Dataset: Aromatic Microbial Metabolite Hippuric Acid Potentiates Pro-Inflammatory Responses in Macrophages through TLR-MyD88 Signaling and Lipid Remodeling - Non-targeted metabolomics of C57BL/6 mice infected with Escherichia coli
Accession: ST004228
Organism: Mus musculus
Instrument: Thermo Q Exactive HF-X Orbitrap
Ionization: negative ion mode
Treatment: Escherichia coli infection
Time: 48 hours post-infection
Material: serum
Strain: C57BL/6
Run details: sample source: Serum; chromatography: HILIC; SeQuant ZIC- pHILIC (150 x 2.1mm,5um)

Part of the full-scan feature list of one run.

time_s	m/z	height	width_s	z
540	143.1079	1.7e6	11	-
540	473.5423	1.5e6	11	3
540	75.0087	8.9e5	6	-
540	217.0831	7.8e5	10	1
540	721.8091	2.4e5	10	2
541	128.0353	4.4e6	6	-
541	121.0295	1.3e6	10	-
541	99.0452	1.2e6	6	1
541	319.0272	1.1e6	17	-
541	146.0458	1.0e6	6	-
541	157.0507	6.3e5	11	-
542	124.0074	4.2e6	7	-
542	145.0578	1.3e6	9	-
543	84.0091	3.0e6	7	-
543	324.0939	2.9e6	10	1
543	145.0523	8.4e5	9	-
543	145.0763	7.6e5	7	-
543	145.0715	4.0e5	8	-
543	145.0814	2.2e5	7	-
544	93.0346	3.2e6	8	-
544	138.0197	2.6e6	4	-
544	152.0597	1.3e6	3	-
544	175.0249	1.3e6	17	-
544	167.0438	1.1e6	18	1
544	147.0427	1.1e6	3	-
544	356.1500	8.4e5	13	-
544	156.9461	6.0e5	63	-
544	459.1702	3.9e5	10	1
544	329.0872	3.9e5	10	-
544	495.1157	3.6e5	9	-
546	291.1313	4.4e6	9	1
546	124.0073	3.6e6	4	-
546	87.0088	3.4e6	15	-
546	102.0560	1.9e6	4	-
546	101.0720	9.3e5	9	-
546	493.1205	8.3e5	8	-
546	125.0356	5.8e5	9	-
546	107.0251	4.5e5	9	-
546	481.1647	3.4e5	10	-
546	115.9207	3.0e5	11	-
546	345.0237	2.3e5	13	-
546	109.0407	2.3e5	9	-
547	174.9567	2.3e6	15	-
547	347.0509	3.1e5	9	-
547	144.5545	3.0e5	8	-
547	145.5719	2.9e5	12	-
547	423.0015	2.2e5	12	1
548	145.0643	3.4e6	8	1
548	131.0462	2.0e6	3	-
548	263.0093	1.5e6	9	-
548	145.0658	1.4e6	6	-
548	145.0481	6.6e5	10	1
548	134.0491	3.2e5	6	-
548	327.0131	3.0e5	12	-
548	144.0669	2.7e5	10	-
548	231.0624	2.3e5	11	-
548	82.0298	2.3e5	19	-
548	439.8596	2.3e5	13	-
549	219.1756	4.1e6	19	-
549	157.1234	1.6e6	24	-
549	146.0586	1.4e6	4	-
549	131.0009	5.5e5	8	-
549	660.2940	3.6e5	11	2
549	320.1109	2.2e5	7	-
550	102.0560	3.6e6	8	1
550	91.0221	2.0e6	20	-
550	314.0972	1.2e6	8	1
550	76.9701	8.9e5	16	-
550	107.0665	5.5e5	8	-
550	336.0793	3.1e5	7	-
550	100.0404	2.1e5	46	-
551	336.8987	5.8e5	12	1
551	151.0563	3.9e5	8	-
551	103.0531	3.7e5	9	-
551	129.0323	3.7e5	7	-
551	348.0350	3.3e5	8	-
552	151.0626	2.5e6	10	-
552	243.0624	1.2e6	8	1
552	155.0350	7.4e5	9	-
552	315.0813	4.8e5	6	-
552	190.0180	4.0e5	9	-
552	372.9710	3.8e5	24	-
552	240.0008	3.6e5	10	-
552	252.0186	3.3e5	11	-
552	261.0729	2.6e5	8	-
552	299.0974	2.6e5	8	-
552	173.0567	2.4e5	10	-
553	247.0937	5.1e5	9	-
553	168.0279	4.2e5	9	-
553	113.0357	4.0e5	9	-
553	320.0112	3.0e5	8	-
553	114.0196	2.4e5	10	-
555	390.9817	3.6e5	9	-
555	167.0212	3.1e5	13	-
556	159.0299	2.3e6	3	-
556	227.0441	3.8e5	18	-
556	228.0280	3.4e5	6	-
556	597.6018	3.1e5	11	3
556	261.0382	2.9e5	8	-
556	249.0261	2.2e5	7	-
557	194.9059	1.8e6	20	-
557	115.0765	1.2e6	38	-
557	896.9072	9.8e5	9	2
557	193.0354	4.7e5	14	-
557	220.0651	2.8e5	9	-
558	162.9568	4.3e6	3	-
558	160.0616	4.2e6	3	-
558	219.1756	4.0e6	7	-
558	174.0409	3.8e6	5	-
558	222.9237	3.6e6	3	-
558	84.0091	3.3e6	12	-
558	138.0197	2.5e6	15	-
558	91.0221	1.9e6	10	-
558	85.0295	1.7e6	6	-
558	76.9701	1.1e6	14	-
558	314.9070	9.6e5	12	-
558	332.9176	9.0e5	12	1
558	254.9402	4.7e5	12	-
558	260.0236	4.7e5	10	-
558	273.0020	3.7e5	8	-
558	410.8950	3.5e5	10	1
558	268.0499	3.1e5	8	-
558	238.9263	3.1e5	12	-
559	93.0346	3.5e6	15	-
559	180.9001	2.1e6	6	-
559	143.1078	1.7e6	6	-
559	121.0295	1.4e6	96	-
559	340.9032	7.2e5	11	1
559	237.9291	5.0e5	12	1
559	262.9259	4.3e5	10	-
560	282.8904	1.9e6	8	-
560	204.9130	1.5e6	7	-
560	101.0608	1.1e6	22	-
560	124.0403	7.7e5	82	-
560	286.8951	6.2e5	6	-
560	326.8973	4.5e5	8	-
560	292.0628	4.2e5	10	-
560	140.9415	3.5e5	10	-
560	205.0718	3.4e5	9	-
560	258.8774	3.3e5	10	-
560	159.9516	3.3e5	12	-
560	418.8808	2.9e5	11	1
560	218.9190	2.5e5	12	-
560	318.9115	2.4e5	8	-
560	374.8737	2.3e5	11	-
561	214.0488	3.1e6	6	1
561	85.0295	2.4e6	3	1
561	87.0452	1.2e6	75	-
561	296.8963	1.1e6	12	-
561	184.9387	7.9e5	8	-
561	244.9389	4.9e5	6	-
561	130.0226	4.4e5	14	1
561	360.8680	3.0e5	8	-
561	300.9009	3.0e5	8	-
561	240.9343	2.9e5	8	-
561	223.9232	2.8e5	8	-
561	160.9489	2.8e5	10	-
561	392.8844	2.5e5	12	-
561	194.8793	2.3e5	8	-
561	266.0341	2.1e5	9	-
562	241.0121	9.3e5	8	-
562	242.0438	8.5e5	9	-
562	142.0509	5.7e5	15	-
562	182.0436	3.6e5	11	-
562	244.0593	2.3e5	14	-
562	181.9002	2.2e5	10	-
564	131.0349	4.0e6	5	-
564	89.0244	1.9e6	9	-
564	157.1235	1.8e6	11	-
564	143.1077	1.8e6	4	-
564	282.9683	5.2e5	8	-
564	116.0717	4.9e5	11	-
564	130.0509	4.7e5	11	-
564	296.0382	3.2e5	10	-
564	264.0257	2.4e5	9	-
565	85.0295	2.0e6	7	-
565	243.0276	8.4e5	8	-
565	283.1050	5.1e5	9	-
565	328.9909	3.2e5	8	-
565	284.9839	2.7e5	8	-
565	266.9733	2.6e5	7	-
565	97.0295	2.1e5	16	-
566	87.0452	1.6e6	10	-
566	161.0418	3.0e5	10	-
566	117.0557	3.0e5	12	-
566	166.0292	2.3e5	10	-
567	219.1756	3.8e6	4	-
567	300.0492	9.5e5	10	1
567	342.9967	7.2e5	11	-
567	225.0995	6.6e5	9	-
567	159.0342	3.3e5	7	-
568	104.0353	4.1e6	9	1
568	171.0064	2.0e6	3	-
568	143.1077	1.7e6	4	-
568	133.0272	1.4e6	6	-
568	74.0248	1.1e6	10	-
568	829.8466	1.0e6	10	2
568	108.0424	6.4e5	9	-
568	265.0195	3.9e5	9	-
568	218.0672	3.4e5	8	-
